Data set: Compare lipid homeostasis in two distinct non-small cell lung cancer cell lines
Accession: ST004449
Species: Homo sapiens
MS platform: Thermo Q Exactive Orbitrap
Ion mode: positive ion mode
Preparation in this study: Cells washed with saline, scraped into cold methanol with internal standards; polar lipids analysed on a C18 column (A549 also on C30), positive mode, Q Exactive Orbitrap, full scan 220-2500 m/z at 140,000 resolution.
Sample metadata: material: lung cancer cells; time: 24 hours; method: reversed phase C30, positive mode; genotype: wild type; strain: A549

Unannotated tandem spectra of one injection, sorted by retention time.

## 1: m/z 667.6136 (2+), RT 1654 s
69.070 [30] 71.086 [28] 81.070 [34] 83.085 [61] 95.085 [40] 97.101 [33] 100.112 [470] 101.115 [139] 105.070 [905] 117.070 [119] 117.139 [77] 118.142 [36] 122.096 [79] 131.086 [186] 143.085 [38] 145.101 [83] 201.164 [36] 355.299 [74] 363.394 [37] 364.357 [66] 365.359 [47] 366.367 [91] 367.373 [85] 368.377 [44] 381.383 [169] 382.386 [305] 383.392 [332] 384.327 [530] 384.402 [360] 385.407 [190] 386.341 [1000] 401.352 [42] 403.366 [41] 594.640 [32] 649.651 [432] 699.007 [31]

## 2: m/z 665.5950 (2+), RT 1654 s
55.055 [25] 83.086 [45] 100.112 [947] 117.139 [221] 364.357 [219] 366.372 [234] 381.383 [1000] 383.399 [972] 384.325 [46] 629.635 [21] 647.644 [645]

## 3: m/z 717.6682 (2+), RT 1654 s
95.085 [59] 105.070 [917] 106.073 [55] 117.070 [143] 120.081 [59] 122.096 [168] 131.085 [241] 143.085 [52] 145.101 [108] 171.116 [38] 173.132 [46] 248.807 [34] 353.283 [39] 355.299 [167] 356.307 [34] 358.311 [34] 359.313 [61] 365.281 [43] 367.299 [43] 372.325 [238] 382.310 [193] 384.325 [1000] 385.330 [197] 386.341 [166] 387.344 [280] 399.336 [214] 400.319 [139] 401.352 [320] 402.354 [87] 403.365 [52] 404.374 [53] 417.347 [336] 473.846 [33] 663.582 [118] 668.601 [35] 681.592 [74]

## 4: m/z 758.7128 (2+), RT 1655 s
58.065 [107] 59.050 [22] 60.281 [22] 74.096 [1000] 76.087 [22] 85.064 [25] 91.554 [25] 105.070 [282] 117.070 [63] 120.080 [25] 123.710 [25] 131.085 [99] 203.039 [29] 235.331 [25] 235.781 [27] 251.782 [23] 308.338 [26] 326.925 [27] 355.298 [73] 356.956 [31] 384.325 [429] 386.341 [114] 401.352 [259] 403.370 [32] 412.354 [39] 414.372 [472] 431.401 [79]

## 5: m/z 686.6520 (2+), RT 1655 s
81.070 [23] 91.991 [29] 105.070 [888] 106.073 [168] 109.101 [28] 117.070 [118] 118.073 [36] 122.096 [101] 123.100 [21] 131.085 [197] 132.089 [73] 145.101 [66] 159.116 [24] 173.132 [26] 187.148 [22] 201.163 [23] 355.300 [53] 356.303 [83] 368.304 [22] 384.325 [364] 385.329 [542] 386.341 [877] 387.344 [1000] 401.352 [146] 402.355 [147] 403.367 [118] 404.372 [134] 668.610 [27]

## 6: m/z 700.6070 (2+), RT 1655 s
55.018 [109] 57.070 [70] 81.070 [91] 85.168 [63] 88.461 [72] 88.888 [70] 89.006 [68] 95.086 [70] 105.070 [1000] 106.073 [126] 115.021 [76] 117.070 [156] 122.096 [126] 131.085 [250] 143.016 [113] 145.101 [113] 237.833 [67] 250.748 [70] 304.702 [94] 316.103 [67] 355.299 [83] 356.301 [75] 358.308 [83] 382.311 [190] 383.314 [147] 384.325 [646] 385.327 [560] 386.343 [537] 399.336 [106] 400.348 [98] 401.356 [195] 402.356 [200] 403.365 [97] 548.118 [87] 614.657 [91] 631.327 [81]

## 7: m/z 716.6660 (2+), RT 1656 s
59.050 [24] 59.061 [23] 60.081 [29] 83.085 [24] 89.824 [22] 95.085 [21] 97.101 [26] 105.070 [469] 117.070 [92] 120.081 [31] 122.096 [87] 131.086 [78] 143.085 [36] 145.101 [57] 159.116 [35] 336.163 [20] 355.301 [100] 358.309 [172] 362.759 [25] 367.301 [33] 372.326 [48] 375.337 [47] 384.326 [653] 385.332 [37] 386.341 [1000] 387.345 [56] 388.348 [45] 389.353 [29] 399.342 [25] 401.352 [286] 403.367 [221] 438.234 [22] 545.820 [30] 639.579 [33] 667.610 [38]

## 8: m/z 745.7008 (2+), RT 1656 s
57.284 [23] 60.056 [39] 60.081 [91] 69.070 [23] 91.992 [34] 105.070 [346] 106.073 [47] 111.660 [24] 117.070 [125] 120.081 [36] 122.096 [51] 131.085 [164] 143.085 [33] 145.101 [73] 159.116 [35] 173.134 [31] 192.585 [27] 201.163 [32] 201.939 [25] 243.351 [24] 245.227 [28] 353.424 [24] 355.300 [104] 356.300 [39] 367.300 [52] 384.326 [1000] 385.329 [287] 386.341 [310] 387.344 [434] 401.352 [554] 402.356 [157] 403.366 [117] 404.371 [82] 657.523 [27] 665.599 [181] 668.613 [42]

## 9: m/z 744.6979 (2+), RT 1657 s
57.070 [39] 58.065 [26] 59.049 [27] 59.060 [87] 60.056 [63] 60.081 [135] 81.070 [21] 83.086 [28] 105.070 [476] 117.070 [83] 120.080 [24] 122.096 [52] 131.086 [113] 143.086 [25] 145.100 [29] 159.116 [20] 173.132 [25] 201.164 [40] 246.184 [25] 267.211 [21] 355.298 [125] 367.300 [39] 382.309 [41] 384.325 [667] 386.341 [1000] 399.336 [61] 400.359 [25] 401.302 [24] 401.353 [381] 403.368 [200] 417.346 [29] 626.206 [25] 667.611 [83] 681.586 [28]

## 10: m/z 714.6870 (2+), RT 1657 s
58.065 [46] 71.085 [22] 71.767 [22] 80.243 [21] 105.070 [713] 106.073 [77] 117.070 [69] 122.096 [106] 131.086 [70] 132.089 [25] 145.100 [25] 247.662 [23] 355.300 [32] 358.309 [35] 384.325 [216] 385.328 [187] 386.341 [1000] 387.344 [51] 396.448 [27] 401.352 [62] 402.354 [43] 403.367 [151] 413.361 [32] 414.372 [276] 415.375 [324] 431.400 [29] 432.405 [50] 445.006 [24] 665.586 [25]

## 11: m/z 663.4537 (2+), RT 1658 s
53.077 [21] 57.070 [76] 83.085 [24] 100.112 [288] 113.881 [25] 117.139 [59] 144.276 [23] 176.798 [24] 185.294 [24] 209.008 [27] 233.074 [24] 364.357 [111] 381.383 [538] 383.139 [182] 383.402 [27] 402.348 [25] 439.203 [536] 495.265 [1000] 551.328 [381] 607.394 [120] 645.627 [244]

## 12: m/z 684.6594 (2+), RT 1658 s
81.070 [63] 83.085 [48] 100.112 [323] 101.115 [109] 105.070 [663] 106.073 [98] 117.070 [268] 117.138 [45] 118.050 [56] 118.073 [82] 121.101 [57] 122.097 [97] 131.085 [368] 132.089 [66] 143.085 [54] 145.101 [116] 215.177 [50] 300.229 [44] 355.299 [159] 356.302 [157] 365.361 [81] 366.363 [107] 367.299 [43] 367.368 [43] 368.301 [59] 381.384 [113] 382.386 [409] 383.389 [386] 384.325 [873] 384.391 [193] 385.329 [1000] 386.343 [232] 387.342 [62] 401.353 [218] 402.355 [345] 648.638 [544]
